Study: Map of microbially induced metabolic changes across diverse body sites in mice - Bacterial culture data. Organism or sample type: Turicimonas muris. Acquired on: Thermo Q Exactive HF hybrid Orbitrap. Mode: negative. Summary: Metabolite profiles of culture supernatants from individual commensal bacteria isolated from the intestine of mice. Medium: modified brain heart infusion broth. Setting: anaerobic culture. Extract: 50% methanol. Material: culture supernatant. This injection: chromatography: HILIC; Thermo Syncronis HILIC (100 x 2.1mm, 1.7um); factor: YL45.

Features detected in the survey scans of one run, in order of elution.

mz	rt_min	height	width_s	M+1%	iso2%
392.981	4.21	1.4e4	9	-	-
350.108	4.21	1.4e4	16	-	-
424.163	4.21	1.4e4	5	-	-
98.949	4.21	1.4e4	16	-	-
115.040	4.21	1.3e4	18	-	-
389.189	4.21	1.3e4	6	-	-
216.882	4.21	1.3e4	8	-	-
200.880	4.21	1.3e4	10	-	-
379.134	4.21	1.2e4	11	-	-
319.998	4.21	1.2e4	19	-	-
282.082	4.21	1.2e4	15	-	-
201.926	4.21	1.2e4	10	-	-
310.996	4.21	1.1e4	4	-	-
117.928	4.22	9.7e4	110	-	-
85.029	4.22	9.2e4	14	-	-
319.983	4.22	6.5e4	12	13	-
141.066	4.22	3.5e4	6	-	-
151.060	4.22	3.5e4	12	-	-
180.972	4.22	1.6e4	16	-	-
411.223	4.22	1.5e4	8	-	-
412.029	4.22	1.4e4	10	-	-
243.014	4.22	1.4e4	8	-	-
182.873	4.23	5.0e4	11	-	-
293.048	4.23	4.7e4	9	-	-
208.061	4.23	2.8e4	8	-	-
251.851	4.23	2.2e4	10	-	-
121.913	4.23	2.1e4	10	-	-
291.097	4.23	1.9e4	5	-	-
385.908	4.23	1.8e4	9	-	-
408.915	4.23	1.6e4	4	-	-
262.833	4.23	1.4e4	10	-	-
99.045	4.23	1.2e4	12	-	-
248.858	4.23	1.1e4	6	-	-
181.060	4.24	9.1e4	14	-	-
255.071	4.24	8.0e4	16	-	-
313.868	4.24	7.0e4	7	-	-
266.826	4.24	6.7e4	10	-	-
232.931	4.24	6.4e4	69	-	-
186.903	4.24	5.8e4	10	-	-
155.906	4.24	5.7e4	13	-	-
274.857	4.24	5.7e4	7	-	-
290.862	4.24	5.5e4	10	-	-
341.063	4.24	5.2e4	7	-	-
203.905	4.24	4.5e4	10	-	-
144.038	4.24	3.9e4	12	-	-
349.932	4.24	3.9e4	7	-	-
308.097	4.24	3.7e4	16	-	-
390.102	4.24	3.6e4	6	-	-
206.854	4.24	3.5e4	8	-	-
238.020	4.24	3.4e4	6	-	-
95.013	4.24	3.2e4	15	-	-
225.914	4.24	3.1e4	32	-	-
326.926	4.24	3.1e4	10	-	-
229.860	4.24	2.9e4	7	-	-
197.066	4.24	2.5e4	10	-	-
259.900	4.24	2.1e4	8	-	-
271.091	4.24	2.1e4	12	-	-
468.098	4.24	1.9e4	7	-	-
285.839	4.24	1.8e4	6	-	-
324.839	4.24	1.7e4	6	-	-
277.972	4.24	1.7e4	19	-	-
183.847	4.24	1.7e4	14	-	-
97.029	4.24	1.6e4	12	-	-
292.859	4.24	1.4e4	11	-	-
72.017	4.24	1.4e4	8	-	-
159.915	4.24	1.3e4	11	-	-
362.902	4.24	1.3e4	14	-	-
418.083	4.24	1.3e4	4	-	-
194.988	4.24	1.2e4	5	-	-
97.968	4.24	1.2e4	10	-	-
376.163	4.25	7.6e4	6	19	28
388.186	4.25	6.3e4	6	-	-
303.919	4.25	5.4e4	14	-	-
339.896	4.25	3.6e4	14	-	-
89.009	4.25	2.7e4	9	-	-
287.087	4.25	2.5e4	7	-	-
520.249	4.25	2.3e4	9	-	-
57.967	4.25	2.3e4	6	-	-
393.186	4.25	1.7e4	8	-	-
440.111	4.25	1.6e4	10	-	-
399.169	4.25	1.5e4	4	-	-
388.123	4.25	1.5e4	5	-	-
181.062	4.25	1.4e4	15	-	-
208.851	4.25	1.1e4	8	-	-
268.821	4.25	1.1e4	7	-	-
305.086	4.26	8.5e4	7	-	-
311.108	4.26	3.7e4	6	-	-
131.046	4.26	3.5e4	6	-	-
305.917	4.26	3.2e4	16	-	-
217.036	4.26	3.1e4	11	-	-
301.103	4.26	2.6e4	6	-	-
343.060	4.26	1.8e4	6	-	-
425.202	4.26	1.8e4	10	-	-
395.118	4.26	1.6e4	6	-	-
260.113	4.26	1.4e4	6	-	-
336.002	4.26	1.2e4	11	-	-
247.042	4.26	1.2e4	15	-	-
408.173	4.26	1.1e4	6	-	-
126.952	4.27	9.1e4	7	-	-
88.040	4.27	5.2e4	7	-	-
179.100	4.27	4.1e4	11	-	-
89.040	4.27	2.9e4	11	-	-
213.123	4.27	1.9e4	10	-	-
136.862	4.27	1.7e4	6	-	-
215.090	4.27	1.3e4	12	-	-
118.924	4.28	8.0e4	36	-	-
244.970	4.28	4.0e4	32	-	-
212.055	4.28	2.0e4	16	-	-
139.039	4.28	1.7e4	6	-	-
245.965	4.28	1.7e4	29	-	-
207.050	4.28	1.6e4	9	-	-
230.951	4.28	1.3e4	20	-	-
83.014	4.28	1.2e4	15	-	-
229.951	4.29	8.5e4	35	-	-
244.967	4.29	6.6e4	37	-	-
168.989	4.29	3.8e4	3	-	-
368.107	4.29	1.5e4	16	-	-
183.029	4.29	1.4e4	5	-	-
101.941	4.29	1.3e4	43	-	-
113.988	4.29	1.3e4	42	-	-
121.971	4.31	3.7e4	10	-	-
212.978	4.31	2.9e4	4	-	-
228.980	4.31	1.6e4	9	-	-
241.068	4.31	1.2e4	8	-	-
197.042	4.32	6.3e4	9	12	-
461.107	4.32	4.1e4	6	-	-
114.934	4.32	3.9e4	115	-	-
202.071	4.32	3.4e4	7	-	-
214.071	4.32	2.5e4	6	-	-
245.077	4.32	1.1e4	7	-	-
187.013	4.32	1.1e4	8	-	-
79.957	4.33	1.9e4	9	-	-
452.152	4.33	1.6e4	6	-	-
283.129	4.33	1.5e4	5	-	-
198.087	4.34	3.8e4	7	-	-
394.000	4.34	2.2e4	7	-	-
151.996	4.34	2.2e4	33	-	-
83.930	4.34	1.4e4	22	-	-
396.151	4.35	6.6e4	7	17	-
329.084	4.35	4.1e4	9	-	-
366.013	4.35	3.7e4	7	-	-
421.031	4.35	2.2e4	6	-	-
313.175	4.35	1.7e4	8	-	-
172.946	4.35	1.5e4	44	-	-
276.076	4.35	1.4e4	15	-	-
104.953	4.35	1.2e4	35	-	-
141.959	4.35	1.1e4	56	-	-
325.071	4.35	1.1e4	5	-	-
165.019	4.36	9.4e4	8	8	-
425.239	4.36	6.3e4	7	20	-
157.871	4.36	4.5e4	6	-	-
157.870	4.36	3.0e4	29	-	-
274.985	4.36	1.4e4	12	-	-
224.936	4.36	1.2e4	24	-	-
297.069	4.37	8.4e4	7	11	-
300.098	4.37	7.3e4	5	-	-
277.072	4.37	6.3e4	15	-	-
313.091	4.37	5.9e4	6	-	-
496.178	4.37	5.7e4	5	-	-
249.807	4.37	3.6e4	3	-	-
336.080	4.37	3.3e4	6	-	-
145.931	4.37	2.5e4	28	-	-
454.137	4.37	2.1e4	8	-	-
118.926	4.37	2.1e4	101	-	-
173.962	4.37	1.7e4	43	-	-
342.104	4.37	1.4e4	6	-	-
514.187	4.37	1.4e4	7	-	-
287.040	4.37	1.4e4	7	-	-
251.064	4.37	1.2e4	5	-	-
153.019	4.37	1.1e4	10	-	-
160.061	4.38	8.7e4	7	-	-
128.959	4.38	8.4e4	44	-	-
146.045	4.38	7.8e4	9	-	-
283.067	4.38	3.4e4	5	-	-
372.158	4.38	3.4e4	5	-	-
459.171	4.38	3.3e4	5	-	-
329.006	4.38	3.3e4	5	-	-
366.107	4.38	2.9e4	17	-	-
259.129	4.38	2.9e4	7	-	-
200.056	4.38	1.8e4	5	-	-
341.095	4.38	1.2e4	4	-	-
96.009	4.38	1.1e4	7	-	-
298.128	4.39	4.4e4	4	-	-
161.997	4.39	1.8e4	15	-	-
265.058	4.39	1.6e4	6	-	-
175.957	4.39	1.2e4	42	-	-
157.871	4.42	4.7e4	15	-	-
171.029	4.43	1.5e4	6	-	-
162.982	4.44	2.8e4	9	-	-
374.170	4.44	1.7e4	7	-	-
372.095	4.44	1.5e4	5	-	-
316.897	4.44	1.5e4	6	-	-
114.056	4.44	1.2e4	6	-	-
243.061	4.45	6.2e4	8	-	-
136.028	4.45	4.9e4	5	-	-
203.018	4.45	4.8e4	6	-	-
92.025	4.45	4.0e4	6	-	-
190.071	4.45	2.3e4	7	-	-
158.045	4.45	1.7e4	6	-	-
226.082	4.45	1.6e4	8	-	-
234.955	4.45	1.4e4	6	-	-
426.095	4.45	1.4e4	6	-	-
171.007	4.45	1.2e4	6	-	-
454.083	4.45	1.2e4	4	-	-
362.147	4.46	8.9e4	5	15	33
411.187	4.46	4.6e4	5	22	-
389.166	4.46	3.3e4	6	-	-
202.035	4.46	1.7e4	5	-	-
332.099	4.46	1.7e4	27	-	-
220.047	4.46	1.6e4	6	-	-
181.036	4.46	1.5e4	6	-	-
394.158	4.46	1.5e4	5	-	-
374.129	4.46	1.2e4	39	-	-
506.233	4.46	1.2e4	4	-	-
568.296	4.47	2.8e4	4	-	-
421.181	4.48	1.0e5	4	-	-
309.105	4.48	6.3e4	4	13	-
277.095	4.48	3.9e4	5	-	-
341.043	4.48	3.0e4	4	-	-
483.244	4.48	2.8e4	4	-	-
284.098	4.48	1.7e4	29	-	-
403.956	4.48	1.6e4	3	-	-
238.128	4.48	1.5e4	13	-	-
115.020	4.48	1.4e4	21	-	-
136.909	4.48	1.3e4	28	-	-
144.030	4.50	7.6e4	5	-	-
322.103	4.50	3.2e4	6	-	-
361.114	4.50	1.7e4	6	-	-
312.074	4.50	1.5e4	6	-	-
242.115	4.50	1.1e4	3	-	-
159.029	4.51	2.7e4	7	-	-
199.108	4.51	2.6e4	8	-	-
331.092	4.51	1.2e4	3	-	-
180.972	4.51	1.1e4	4	-	-
185.949	4.52	6.0e4	23	-	-
398.090	4.52	1.4e4	24	-	-
157.872	4.53	5.6e4	8	-	-
267.856	4.53	2.7e4	23	-	-
180.899	4.53	2.1e4	24	-	-
306.093	4.53	1.7e4	28	-	-
443.190	4.53	1.5e4	10	-	-
159.869	4.53	1.5e4	38	-	-
229.938	4.53	1.3e4	30	-	-
102.956	4.54	3.6e4	44	-	-
369.114	4.54	3.1e4	29	-	-
430.028	4.54	1.3e4	21	-	-
218.816	4.56	8.6e4	13	-	-
157.036	4.56	3.4e4	5	-	-
244.849	4.56	3.1e4	15	-	-
269.853	4.56	1.7e4	22	-	-
74.962	4.56	1.2e4	8	-	-
169.833	4.56	1.2e4	9	-	-
214.082	4.57	1.2e5	8	6	-
220.813	4.57	8.2e4	13	-	-
339.198	4.57	3.8e4	12	18	-
246.846	4.57	3.4e4	15	-	-
222.810	4.57	2.1e4	13	-	-
167.836	4.57	1.4e4	9	-	-
245.113	4.57	1.1e4	5	-	-
173.056	4.58	8.6e4	7	-	-
134.864	4.58	5.7e4	12	-	-
102.948	4.58	5.5e4	23	-	-
113.035	4.58	5.1e4	6	-	-
136.862	4.58	2.0e4	13	-	-
162.838	4.58	2.0e4	14	-	-
143.046	4.58	1.9e4	7	-	-
258.915	4.58	1.5e4	24	-	-
201.957	4.59	7.9e4	24	-	-
261.087	4.59	2.3e4	5	-	-
160.841	4.59	1.8e4	16	-	-
144.943	4.59	1.4e4	24	-	-
336.040	4.59	1.2e4	5	-	-
345.129	4.59	1.1e4	6	-	-
160.061	4.60	1.1e5	9	-	-
341.043	4.60	8.3e4	5	12	7
325.183	4.60	7.5e4	11	19	-
348.116	4.60	6.3e4	4	-	-
401.959	4.60	5.1e4	4	-	-
403.956	4.60	5.1e4	4	-	-
387.048	4.60	4.2e4	4	-	-
197.129	4.60	3.8e4	4	-	-
242.115	4.60	3.5e4	5	-	-
151.060	4.60	3.5e4	10	-	-
195.811	4.60	3.3e4	9	-	-
299.076	4.60	3.2e4	4	-	-
505.226	4.60	2.8e4	3	-	-
526.224	4.60	2.2e4	5	25	-
369.030	4.60	2.1e4	5	-	-
396.061	4.60	2.1e4	3	-	-
325.079	4.60	2.1e4	4	-	-
188.932	4.60	2.0e4	28	-	-
331.149	4.60	1.9e4	4	-	-
263.100	4.60	1.6e4	6	-	-
353.131	4.60	1.6e4	4	-	-
405.953	4.60	1.5e4	4	-	-
245.946	4.60	1.2e4	29	-	-
198.807	4.60	1.2e4	10	-	-
570.312	4.60	1.1e4	3	-	-
333.144	4.60	1.1e4	3	-	-
328.186	4.62	9.1e4	5	17	-
326.095	4.62	5.7e4	4	10	-
311.167	4.62	4.9e4	12	20	-
255.821	4.62	3.2e4	7	-	-
157.967	4.62	1.5e4	25	-	-
257.818	4.63	3.0e4	9	-	-
129.975	4.63	2.7e4	7	-	-
174.001	4.63	1.2e4	7	-	-
201.801	4.64	6.1e4	8	-	-
146.965	4.64	4.5e4	3	-	-
193.815	4.64	2.8e4	9	-	-
207.918	4.64	2.3e4	8	-	-
119.946	4.64	1.1e4	3	-	-
157.013	4.65	1.0e5	5	6	-
110.957	4.65	8.6e4	6	-	-
392.142	4.65	3.1e4	5	-	-
222.829	4.65	2.7e4	6	-	-
224.826	4.65	2.6e4	6	-	-
101.980	4.65	2.2e4	11	-	-
387.139	4.65	2.1e4	6	-	-
187.041	4.66	2.6e4	6	-	-
252.087	4.66	1.8e4	4	-	-
229.958	4.66	1.7e4	8	-	-
414.140	4.66	1.4e4	11	-	-
215.103	4.66	1.4e4	6	-	-
128.023	4.67	3.9e4	2	-	-
388.186	4.67	3.8e4	4	-	-
285.144	4.67	2.7e4	6	-	-
93.045	4.67	2.4e4	8	-	-
277.139	4.67	2.2e4	8	-	-
297.151	4.67	1.7e4	9	-	-
343.124	4.67	1.3e4	8	-	-
517.228	4.67	1.2e4	2	-	-
372.158	4.68	5.4e4	4	-	-
242.012	4.68	5.0e4	5	-	-
246.058	4.68	4.9e4	5	-	-
128.043	4.68	4.9e4	8	-	-
245.059	4.68	4.8e4	4	-	-
269.939	4.68	3.6e4	8	-	-
194.996	4.68	3.5e4	5	-	-
321.172	4.68	3.4e4	4	-	-
455.062	4.68	2.9e4	5	-	-
501.200	4.68	2.8e4	3	-	-
248.921	4.68	2.0e4	23	-	-
328.028	4.68	1.8e4	5	-	-
294.129	4.68	1.8e4	10	-	-
139.006	4.68	1.8e4	6	-	-
161.913	4.68	1.7e4	7	-	-
185.092	4.68	1.3e4	7	-	-
316.150	4.68	1.3e4	8	-	-
282.977	4.69	1.1e5	6	12	-
312.080	4.69	1.1e5	4	-	-
699.375	4.69	9.3e4	4	28	-
128.063	4.69	8.7e4	3	-	-
360.176	4.69	7.8e4	7	-	-
128.023	4.69	4.9e4	5	-	-
191.030	4.69	4.8e4	7	-	-
600.307	4.69	3.6e4	5	33	-
287.123	4.69	3.4e4	7	-	-
228.986	4.69	3.4e4	14	-	-
600.268	4.69	3.3e4	3	-	-
373.991	4.69	3.1e4	10	-	-
382.045	4.69	2.9e4	4	-	-
225.965	4.69	2.6e4	5	-	-
362.874	4.69	2.5e4	84	-	-
371.163	4.69	2.5e4	5	-	-
374.101	4.69	2.0e4	4	-	-
182.093	4.69	2.0e4	7	-	-
616.296	4.69	1.8e4	2	-	-
419.155	4.69	1.7e4	3	-	-
281.063	4.69	1.6e4	8	-	-
88.988	4.69	1.5e4	11	-	-
272.957	4.69	1.4e4	15	-	-
591.062	4.69	1.3e4	8	-	-
494.198	4.69	1.2e4	4	-	-
297.030	4.69	1.2e4	4	-	-
263.079	4.70	1.2e5	5	9	28
164.011	4.70	4.6e4	8	-	-
456.069	4.70	2.9e4	5	-	-
127.648	4.70	2.6e4	4	-	-
128.423	4.70	2.2e4	7	-	-
318.998	4.70	2.1e4	6	-	-
529.150	4.70	1.8e4	6	-	-
127.655	4.70	1.7e4	9	-	-
339.999	4.70	1.5e4	5	-	-
320.996	4.70	1.4e4	6	-	-
127.685	4.70	1.3e4	8	-	-
446.040	4.70	1.2e4	3	-	-
355.014	4.71	8.0e4	5	-	-
477.194	4.71	7.6e4	4	25	-
228.959	4.71	6.5e4	7	-	-
178.017	4.71	6.1e4	5	-	-
539.106	4.71	5.8e4	5	24	-
394.100	4.71	4.8e4	5	-	-
121.029	4.71	4.1e4	12	-	-
246.933	4.71	3.7e4	7	-	-
189.040	4.71	3.6e4	5	-	-
61.979	4.71	3.0e4	14	-	-
96.960	4.71	2.7e4	25	-	-
554.129	4.71	2.4e4	4	-	-
153.868	4.71	2.4e4	15	-	-
